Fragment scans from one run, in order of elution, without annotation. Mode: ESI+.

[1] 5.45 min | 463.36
431.2618	100
445.2713	74
419.3578	38
403.2136	31
389.2189	17
375.2144	14
401.3211	13
387.2830	10
446.3192	9
427.2996	9
413.1615	7
433.3681	6
359.2476	6
361.4040	6
335.3811	6
435.2632	6
345.1646	5
391.2408	5
404.2843	5
373.2760	5
432.2782	5
405.2273	5
417.4101	4
363.3039	4
418.7224	4
399.3175	4
331.2393	4
365.3331	4

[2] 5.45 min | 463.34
431.2534	100
445.2733	64
419.2237	47
403.3074	46
401.3803	20
389.2878	20
375.2222	10
435.3841	10
433.3498	9
387.2233	8
413.2365	8
335.2651	7
427.4285	6
373.2989	5
405.2214	5
446.2808	5
347.3658	5
361.3008	5
363.2119	5
371.3213	5
333.3250	4
399.2525	4
359.3282	4
463.3452	4
357.3203	4
349.3047	4
345.2892	3
417.1872	3

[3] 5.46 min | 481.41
449.2309	100
463.2535	57
421.3058	36
437.1958	27
407.3255	19
419.3602	17
393.3449	9
445.2211	8
464.3182	7
451.3337	7
377.3924	7
363.3159	7
405.2330	6
391.2681	6
435.2950	6
450.1637	6
349.1644	6
431.2369	5
417.2944	4
321.0253	4
353.3109	4
379.1339	4
319.0151	4
423.3508	4
422.3341	4
351.2754	3
375.4295	3
381.2367	3

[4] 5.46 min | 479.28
447.2874	100
461.2864	57
435.2932	36
419.2724	29
405.3663	17
448.3476	16
403.2290	14
417.2429	14
391.3956	13
462.3096	12
420.3687	11
451.3352	10
443.3306	9
406.2933	8
377.3095	7
433.3266	7
351.2899	7
449.3425	6
375.2905	5
429.3296	5
379.1859	5
421.2679	5
347.2161	5
361.1967	4
376.1730	4
363.2777	4
436.3520	4
291.3125	4

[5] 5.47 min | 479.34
447.2683	100
461.2978	56
435.2764	34
419.2840	27
448.3386	20
405.2963	18
417.2746	14
462.3039	12
420.2771	10
391.3749	9
403.2636	8
433.3540	8
443.3334	7
429.2839	7
451.3285	7
377.2244	7
415.2930	6
347.3647	6
375.2083	6
436.3831	5
449.4218	5
421.2379	4
404.4774	4
407.3132	4
349.2614	4
406.2687	4
363.2839	4
319.2590	4

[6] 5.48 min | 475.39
457.3341	100
443.2173	59
431.3213	29
362.3101	23
415.4058	13
458.3042	10
444.2494	9
413.3031	7
401.3671	7
249.1346	7
399.1619	6
387.3519	6
425.3741	6
439.4250	5
447.4164	5
361.3799	4
445.3256	4
414.7676	3
347.0085	3
343.3148	3
429.3610	3
363.2383	3
417.2619	3
344.4188	3
371.2838	3
373.2489	3
433.3167	2
416.3062	2

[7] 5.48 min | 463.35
431.3439	100
445.2823	64
419.3156	42
403.2710	26
389.3238	22
401.2809	15
435.3770	9
387.3791	9
375.3725	8
335.2262	8
433.2909	8
427.3522	7
361.4286	6
446.4608	6
405.3131	5
317.1824	5
417.2970	5
377.3208	5
357.3395	5
359.2524	5
413.3133	5
420.3704	5
373.2023	4
391.2740	4
432.3141	4
331.2054	4
305.2921	3
321.2340	3

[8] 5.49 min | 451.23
419.2514	100
433.2744	58
391.3508	32
407.3104	22
389.2551	18
363.2101	15
377.3010	14
434.2926	13
420.2753	11
347.3456	10
375.2317	8
401.2929	6
349.3585	6
405.3235	6
421.3243	6
415.3241	6
392.4450	6
323.2790	5
361.1927	4
321.3029	4
423.3719	4
335.2952	4
409.3658	3
319.2685	3
408.3205	3
387.2756	3
413.3714	3
378.3091	3

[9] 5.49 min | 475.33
457.3411	100
443.2426	71
431.2484	39
362.4382	16
458.4679	15
415.3164	13
439.3116	12
444.2861	11
401.2628	9
413.2325	9
387.4290	7
347.3942	6
411.3158	6
445.4542	6
371.3102	5
399.3099	4
447.1711	4
375.3947	4
403.3857	4
249.2900	4
363.2366	4
314.9388	4
432.1133	4
429.4042	3
416.1418	3
389.3982	3
417.3756	3
398.4886	3

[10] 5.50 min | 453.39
435.3420	100
421.2063	49
422.2190	26
393.2353	22
436.3628	16
322.3823	14
379.2245	12
410.2567	8
409.2828	7
394.3820	7
380.2627	6
391.1963	6
403.1929	5
417.3845	5
363.3706	5
408.3505	5
418.3308	5
349.2515	5
423.3453	4
365.3066	4
377.3568	4
425.2821	4
395.2209	4
407.3572	4
392.2477	4
366.3347	3
411.2060	3
340.3684	3

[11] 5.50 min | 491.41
459.2393	100
473.2527	62
447.2603	37
431.3383	25
417.3652	17
429.3009	14
415.2825	11
403.2202	10
460.3443	9
455.2607	9
474.4030	9
463.3900	8
445.4133	6
441.3466	6
363.2799	5
401.1786	5
461.3213	5
361.2957	5
387.3395	5
389.2722	5
405.3037	4
433.3666	4
347.2941	4
448.3403	3
432.2787	3
419.2880	3
375.3154	3
427.2089	3

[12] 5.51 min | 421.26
389.1938	100
403.2812	75
377.2145	41
361.2534	40
347.2168	35
390.3003	30
404.1979	25
359.1410	24
393.3390	20
362.3550	19
317.2903	18
378.4010	16
333.3421	15
363.2925	10
385.3776	10
230.9411	10
319.2490	9
375.2148	9
376.4131	9
345.2575	8
287.1251	7
391.2665	7
261.2293	6
335.3224	6
291.3029	6
303.2385	6
265.1115	6
348.2996	6

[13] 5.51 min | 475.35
457.3430	100
443.2747	78
431.2929	34
362.3123	20
458.3468	18
415.3556	17
401.2635	11
413.3012	10
387.2023	8
425.1905	7
399.2922	6
347.2159	6
249.2427	6
447.3999	6
439.2574	6
445.3502	5
429.4187	5
361.2592	5
444.2462	5
411.2790	5
373.3612	5
363.3480	4
371.2861	4
416.3125	4
397.2765	4
321.3775	3
417.4930	3
385.1513	3

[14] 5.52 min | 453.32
435.3799	100
421.2711	45
322.3541	15
409.2556	11
393.2694	11
379.2504	7
417.2379	6
420.6599	5
391.2392	5
436.2981	5
365.3267	5
403.2632	4
209.1362	3
389.2193	3
407.1963	3
377.1188	3
422.3122	3
425.3911	3
423.3857	2
351.2065	2
325.2413	2
349.2930	2
323.3241	2
228.2018	2
395.3489	2
394.2608	2
347.2592	2
361.3701	2

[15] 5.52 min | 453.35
435.3496	100
421.1926	66
422.2604	33
322.3441	30
393.2809	27
436.3459	23
409.2573	20
379.3109	15
391.3818	10
365.3167	9
380.2478	8
417.3432	8
377.2637	8
407.4102	8
418.2840	6
227.9678	6
209.2063	6
392.3384	6
366.2641	6
410.3356	5
297.1744	5
394.3033	5
351.2871	5
349.2820	5
363.1534	5
381.3506	5
389.2011	5
423.3733	4

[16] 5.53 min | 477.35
445.2590	100
459.3164	81
433.2966	41
417.2888	32
415.3554	17
403.2665	15
460.3807	12
401.3592	10
389.2354	10
441.4317	9
447.3610	7
349.2537	7
427.3819	6
375.3130	6
373.2174	6
413.2855	5
446.1869	5
361.2795	5
449.4184	5
363.3330	4
419.2639	4
345.2943	4
431.3952	4
377.3449	3
331.3162	3
405.3853	3
347.2748	3
317.3227	3

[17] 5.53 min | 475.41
457.3650	100
443.3075	42
362.3649	27
431.4136	23
458.4775	14
415.2807	12
444.2195	10
413.4179	9
401.2781	7
439.2431	6
347.2828	6
416.2398	6
432.3110	5
387.3963	5
249.1293	5
425.2736	4
399.2737	4
429.1496	4
343.2721	3
389.2441	3
430.7541	3
395.2535	3
344.2343	3
385.1994	3
447.4689	3
345.2135	3
402.2824	3
445.3174	3

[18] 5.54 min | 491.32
459.2412	100
473.3320	61
447.3952	35
431.2543	25
417.2456	16
429.4269	13
403.2995	12
472.7079	9
455.2196	8
387.1974	8
415.3499	7
463.3401	7
363.3683	7
389.2269	7
445.2639	6
461.3608	5
441.2703	5
419.3401	5
373.3765	5
405.4386	5
345.1887	5
359.3181	4
433.3534	4
427.3054	4
391.3624	4
460.2939	4
401.3087	4
474.3174	3

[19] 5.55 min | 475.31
457.3620	100
443.2618	96
431.2894	36
362.3132	27
415.2326	23
413.2636	14
401.2570	13
458.3601	11
387.2903	8
439.3372	8
371.2742	7
447.4662	7
399.3553	7
361.1627	6
373.3245	6
417.3244	5
249.2270	5
429.3275	5
357.2398	5
425.2635	4
347.2993	4
389.2169	4
416.1192	4
445.3102	4
403.2529	3
383.3387	3
343.2361	3
267.1147	3

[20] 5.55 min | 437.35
405.2069	100
419.2383	68
377.2778	25
393.3299	25
375.2596	14
363.2920	11
406.2903	11
349.3384	9
420.2587	9
401.3549	6
387.2252	6
361.2560	6
409.3154	6
391.3278	5
373.2616	5
333.2370	5
335.1828	5
407.3203	5
309.2769	5
321.0789	4
305.2692	4
378.2722	3
307.3015	3
359.2878	3
379.4268	3
291.1786	3
394.3326	3
337.2350	3

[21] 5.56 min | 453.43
421.3236	100
435.3246	86
393.3471	38
422.4058	23
365.3226	18
436.3819	17
379.3029	17
409.2891	16
322.3145	15
391.3584	11
417.3162	10
394.2523	10
410.2888	9
407.4579	9
377.2208	9
209.1806	9
418.3122	8
425.4225	8
380.1772	8
392.2445	6
408.4001	6
423.3856	5
323.1833	5
349.3242	5
337.2664	4
381.3380	4
403.1723	4
426.3043	4

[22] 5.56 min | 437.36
405.1880	100
419.2256	62
406.2343	25
377.2610	23
393.2666	22
420.3752	21
363.2648	16
375.2796	12
378.3274	10
349.2996	8
361.3079	8
387.2850	7
333.2122	7
364.3800	7
391.3244	6
379.3521	6
401.3236	5
394.2778	5
407.2042	5
409.4194	4
305.3125	4
376.2808	4
373.2278	3
337.3103	3
331.2853	3
323.2362	3
309.2673	3
306.1273	3

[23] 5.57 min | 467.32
435.2423	100
449.3627	58
407.1764	43
423.3091	24
393.3465	24
405.2699	11
379.3099	10
363.2707	9
431.3444	9
321.2964	6
391.3023	6
437.2055	6
381.1761	5
325.2990	5
335.1677	5
365.1890	5
439.2721	5
417.2969	5
377.2506	5
421.2307	4
339.3875	4
450.5000	3
353.3989	3
307.2449	3
436.1141	3
409.3224	3
319.3314	3
295.2529	3

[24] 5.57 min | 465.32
433.2499	100
447.2801	62
421.2464	35
405.3541	28
391.3183	14
403.2924	14
429.2959	10
389.3441	7
377.2980	7
435.3557	6
401.3209	6
361.3218	6
437.3577	6
337.1698	5
448.3457	5
419.1601	5
415.3029	5
335.1545	5
363.2071	4
320.9834	3
375.2567	3
349.1225	3
434.2393	3
372.9346	3
407.3727	3
333.2725	3
345.2582	3
347.3157	3

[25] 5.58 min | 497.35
465.2814	100
479.3576	52
437.3516	44
453.2968	26
423.3548	23
435.3460	12
409.2624	10
461.3721	9
393.1811	9
447.3238	8
480.4307	7
395.3213	6
367.1181	6
469.1545	6
421.2842	5
379.2342	5
407.3247	5
467.3105	5
353.2301	4
433.3499	4
381.2545	4
451.1787	4
339.3984	4
369.2413	4
466.1875	4
417.3590	4
377.2263	3
391.1703	3

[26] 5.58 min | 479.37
447.3200	100
461.2940	63
435.2715	33
419.2944	33
405.1570	19
417.3856	14
403.2561	8
391.3421	8
443.3543	7
421.3787	6
375.2486	6
433.3501	6
448.2953	6
451.4024	5
351.2318	5
377.2570	5
436.2954	5
420.3350	5
415.2221	5
347.1511	4
429.3054	4
319.1901	4
462.3180	4
321.3062	4
441.3506	3
335.1879	3
449.3911	3
305.2541	3

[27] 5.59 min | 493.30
461.2833	100
475.3337	62
433.3246	34
449.3392	33
419.3026	21
431.3766	12
417.2161	10
405.4225	7
365.3614	7
447.2606	7
389.2537	6
457.3137	6
463.3518	6
335.2610	5
391.2646	5
443.4221	5
333.2463	5
347.2186	4
435.3720	4
465.2766	4
373.3486	4
403.2361	4
387.3073	3
401.2801	3
462.5090	3
359.1998	3
377.2870	3
375.2509	3

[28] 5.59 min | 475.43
457.3326	100
443.2422	88
431.2284	36
362.3718	25
458.3851	20
413.2785	17
415.3397	16
401.2960	15
439.3529	12
444.2614	12
399.3161	11
363.4048	9
416.2950	7
347.2925	6
249.1717	6
387.3475	6
389.2127	5
445.3259	5
432.3456	5
425.3684	5
396.9732	4
371.4331	4
329.3080	4
417.3093	4
373.2953	4
385.3604	4
375.2243	3
319.3236	3

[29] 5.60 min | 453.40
421.2222	100
435.3312	99
393.1647	36
379.2315	20
409.3017	20
322.2898	17
365.2830	12
422.3315	11
391.3018	11
436.4736	9
417.3357	9
407.3705	9
423.3507	7
349.3204	7
325.2373	7
363.3222	6
425.3713	6
228.2325	6
351.2979	6
209.2548	6
403.2748	6
394.2719	5
377.2701	5
323.2884	4
380.3941	4
339.3122	4
399.4817	4
395.3163	4

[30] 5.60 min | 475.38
457.3373	100
443.2099	55
431.3637	29
362.3452	24
415.3748	19
458.4520	12
401.3146	10
413.2893	10
439.2802	9
429.2041	7
249.2003	6
387.3283	5
347.3378	5
425.3991	5
399.2517	5
444.2522	4
389.3260	4
411.3145	4
385.3097	4
363.4166	4
445.4137	3
417.3747	3
329.1832	3
344.3061	3
383.3748	3
373.3145	3
416.2809	3
371.2982	3

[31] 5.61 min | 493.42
461.2854	100
475.3152	63
449.3618	35
433.2996	22
431.3161	17
419.3247	14
476.3041	14
417.2638	11
462.3560	10
457.3045	8
405.3773	8
389.2997	8
365.2316	7
335.2705	6
391.2880	6
465.3983	6
463.3504	6
347.2534	5
432.6658	5
403.3151	5
434.3274	5
435.2592	5
349.2695	5
443.3439	4
377.3013	4
375.2407	4
393.3291	4
361.3848	4

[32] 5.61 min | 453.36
435.4002	100
421.2880	44
322.2984	15
393.2852	12
409.3786	10
379.2731	9
391.3744	5
417.3276	5
422.3039	4
403.2386	4
365.2404	4
436.4475	4
349.3701	3
325.2945	3
209.2274	3
389.1069	3
394.2764	3
377.2037	3
407.4176	2
340.3166	2
425.2846	2
351.3950	2
228.2893	2
395.3814	2
363.3533	2
423.3826	2
361.3615	2
335.2010	1

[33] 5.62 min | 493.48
461.2465	100
475.3760	51
449.3134	27
433.2935	22
419.3099	19
431.3863	14
405.2725	10
476.3868	9
457.2581	8
462.3466	8
417.3764	7
389.3040	6
447.3367	6
347.3166	6
443.1982	5
391.2841	5
463.3952	5
335.2657	5
365.1177	5
465.4013	4
434.3495	4
420.3138	4
361.3867	4
429.3324	4
349.2520	4
403.3540	3
379.3738	3
387.3344	3

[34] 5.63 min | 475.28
457.3282	100
443.2239	80
431.2197	33
362.4418	26
415.3592	19
413.3423	15
458.3677	14
401.2329	10
447.3963	10
387.3417	10
439.3727	9
399.3726	7
361.3284	6
425.3399	6
445.3342	5
347.2107	5
249.2205	5
429.2766	4
403.3770	4
371.4208	4
414.7519	4
331.3076	3
389.1549	3
275.2589	3
385.3319	3
417.2172	3
437.2002	3
344.2646	3

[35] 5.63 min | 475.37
457.3244	100
443.2301	78
431.3194	31
458.4122	21
415.1830	21
362.3904	18
401.2753	11
439.3653	10
413.4510	10
444.2805	9
425.3020	8
399.2538	8
447.3303	7
387.2986	7
249.2092	6
412.8188	5
445.4247	5
432.3377	5
363.4127	5
429.4210	5
373.4032	5
347.3160	4
416.3865	4
411.2694	4
371.4174	4
361.4105	3
437.2267	3
375.3309	3

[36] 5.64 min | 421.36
389.1874	100
403.2512	65
390.2430	36
404.2629	29
377.3030	27
361.2373	25
362.2983	14
378.3355	13
347.2844	12
359.2375	10
348.3088	10
357.2120	10
393.1989	8
375.3508	8
333.2849	7
391.4286	7
371.2036	7
385.2707	7
345.2893	6
231.0957	6
363.2787	6
360.3236	5
386.3863	5
293.1876	5
317.2921	5
346.3025	5
343.2484	5
319.1943	5

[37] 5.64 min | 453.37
435.3886	100
421.2619	62
422.2715	30
393.3060	23
436.3210	22
409.2612	17
379.2127	16
322.3405	14
365.3984	8
394.3385	6
380.3503	6
391.2512	6
418.4410	6
410.3527	6
209.2438	6
389.2872	5
417.3222	5
366.2211	5
392.3831	5
425.3991	5
377.3714	4
373.3578	4
349.2885	4
351.2881	4
407.2891	4
339.3991	3
361.3602	3
267.1771	3

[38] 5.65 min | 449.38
417.2892	100
431.2799	68
389.2893	34
405.3510	31
375.2593	24
418.3022	22
432.2224	21
387.3159	18
361.3206	16
403.3737	13
421.3296	9
373.0446	8
321.2028	8
345.2112	7
399.3482	7
406.3586	6
413.2177	6
376.2993	6
390.3412	6
359.3022	6
347.4238	5
331.3650	5
357.2381	5
391.2274	5
419.3825	5
360.4230	5
303.2437	4
343.3302	4

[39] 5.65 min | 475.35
457.3337	100
443.2751	68
431.3424	34
362.3771	25
415.3676	19
458.5243	12
413.3372	10
401.3941	9
439.3212	9
387.2788	8
399.2658	5
425.3207	4
429.3580	4
363.3683	4
445.5313	4
444.3340	4
447.4320	4
249.1500	4
347.3230	3
373.3060	3
371.2565	3
343.3620	3
389.2682	3
383.0762	3
411.3470	3
329.3076	2
361.3704	2
357.3843	2

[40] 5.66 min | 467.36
435.2628	100
449.2732	74
407.2949	35
393.3011	28
423.3663	27
405.3474	10
431.4096	9
379.3109	9
363.2337	8
391.3073	7
436.2773	7
353.1390	6
403.2601	6
450.2769	6
323.3506	5
365.2779	5
421.2385	5
335.3375	5
377.1447	5
437.3216	5
339.2508	4
417.3594	4
439.3563	4
325.2137	3
349.1416	3
321.2699	3
309.3797	3
409.2645	3

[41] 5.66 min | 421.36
389.1815	100
403.2277	69
361.3186	29
377.2890	24
347.2955	15
404.4986	14
359.2699	11
393.3839	10
375.2034	9
391.2422	7
390.1840	7
317.1985	7
345.3100	7
321.2570	6
333.3219	6
385.2468	6
349.3095	5
362.4488	5
291.2959	5
378.1428	4
288.9537	4
371.2416	4
249.1633	4
303.3769	4
357.2046	4
301.1719	4
305.3297	3
346.3902	3

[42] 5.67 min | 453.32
421.2022	100
435.4215	98
393.3546	38
379.3130	32
409.2043	25
422.3722	22
322.3448	17
391.3383	13
436.2918	12
394.3138	10
417.3494	9
349.3593	8
403.2623	8
365.2613	8
228.2539	7
363.3963	7
323.2182	7
309.3059	7
407.3271	6
410.2963	6
425.4196	5
366.2494	5
305.2184	5
380.2534	5
351.3138	4
223.0632	4
311.2721	4
338.2398	4

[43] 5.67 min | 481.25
449.2209	100
463.2607	56
421.2525	38
437.4286	21
407.2769	19
419.2633	12
445.2358	12
393.3491	11
431.2480	9
436.8040	8
377.3937	8
349.3129	6
405.3468	6
391.4114	6
379.3404	5
335.2773	5
395.2175	5
451.3763	5
353.2333	4
423.3077	4
337.2758	4
453.3774	4
381.3158	4
435.3484	4
363.1418	3
365.1835	3
351.1636	3
389.3134	3

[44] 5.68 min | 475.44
457.3310	100
443.2718	86
475.4428	50
431.3733	40
362.3871	28
458.3860	22
415.3170	16
401.1915	12
413.3172	12
439.2602	12
387.2650	10
444.3234	9
399.2292	8
432.3932	7
347.2430	6
363.3860	5
373.3057	5
445.2169	5
385.3468	5
416.3355	5
249.2983	5
414.3904	5
361.3196	4
429.3593	4
425.3465	4
417.4072	4
343.3779	4
447.3140	4

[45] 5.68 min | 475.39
457.3383	100
443.2709	72
431.2872	32
362.3364	28
415.2625	17
458.4533	13
401.3738	12
413.3795	12
399.2403	8
447.4002	8
347.1705	8
439.3784	7
387.3925	6
445.3778	6
411.3335	5
249.2832	5
361.2363	5
444.2364	5
417.2271	4
429.2168	4
437.2667	4
425.2719	4
373.2936	4
363.3631	3
343.3203	3
359.3286	3
389.3645	3
416.2998	3

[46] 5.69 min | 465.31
433.2630	100
447.2857	76
405.3343	38
421.2707	31
391.3063	22
403.3089	18
389.2097	9
361.2325	8
377.3570	7
419.2867	7
429.4062	7
437.2866	5
415.1792	5
337.2871	5
401.2627	5
335.3443	5
363.3671	5
407.4635	5
435.2568	4
448.2350	4
319.2576	4
349.3253	3
345.3009	3
347.2885	3
333.2716	3
307.3421	3
365.3768	3
434.1410	3

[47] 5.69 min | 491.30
459.2561	100
473.2877	66
447.3398	39
431.2274	26
429.3629	20
417.4193	14
403.3268	13
415.2655	8
463.4272	8
461.3994	7
455.3098	6
363.3167	6
389.3368	6
387.1740	6
445.3058	6
441.2732	6
474.2207	5
333.2837	4
427.2103	4
433.2434	4
373.2565	4
401.3202	4
460.3531	4
359.2757	3
347.3886	3
405.3427	3
371.2717	3
432.3511	3

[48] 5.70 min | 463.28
431.3034	100
445.2729	67
419.2834	43
403.1682	28
401.2440	17
389.2367	12
375.3514	12
427.2956	8
387.3452	8
359.2708	7
361.3440	7
435.2881	6
335.3708	6
413.3669	5
417.2059	5
399.1343	5
303.1735	4
331.2532	4
373.3465	4
446.3717	4
371.2657	4
433.3480	3
333.2572	3
301.2686	3
405.2649	3
345.2210	3
349.2756	3
357.3206	3

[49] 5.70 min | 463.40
431.2120	100
445.3242	74
419.2857	42
403.2331	27
401.1920	22
446.3626	16
432.3288	16
389.2372	15
387.2475	11
435.2917	11
375.3554	10
427.3290	9
413.4031	8
405.3616	8
417.2780	8
335.3163	6
399.1374	6
404.2207	6
433.3985	6
377.2985	5
361.2377	5
331.1285	5
349.2098	5
418.4280	5
305.2858	5
347.3525	4
363.0517	4
359.1788	4

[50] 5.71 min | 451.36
419.2339	100
433.2419	75
407.3495	34
420.2863	34
391.3025	32
434.2377	30
392.2998	15
415.1100	15
377.2408	15
405.3086	11
375.3222	10
389.2948	9
363.4023	8
406.3806	8
323.2941	8
408.1937	7
361.2410	7
349.3711	7
378.3285	7
364.1664	7
401.2013	7
423.2907	6
390.2648	5
319.1921	5
393.2882	5
421.3331	5
416.2962	4
435.3487	4

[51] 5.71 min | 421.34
389.2475	100
403.2564	65
377.2231	36
347.2186	24
361.3108	23
333.4006	15
393.2398	14
345.3631	13
359.2580	12
404.2216	12
375.3134	10
390.2821	9
391.3587	8
385.1893	8
321.3268	8
317.2759	8
357.2919	7
293.2256	7
231.1967	6
319.3328	5
279.2181	5
353.2882	5
265.2585	5
291.2593	5
371.2921	4
378.3094	4
303.2228	4
348.1700	4

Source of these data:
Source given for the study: uncultured eukaryote
Acquired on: LTQ XL
Preparation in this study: Seawater dissolved organic matter extracted on PPL resin, eluted with methanol; LTQ XL mass spectrometry.
Method: LTQ XL
Extract: PPL resin solid-phase extraction, methanol eluate
Material: marine dissolved organic matter from seawater
Setting: pier seawater
Title: SIO Pierwater Marine DOM extract by PPL Resin
Keywords: Marine DOM
Repository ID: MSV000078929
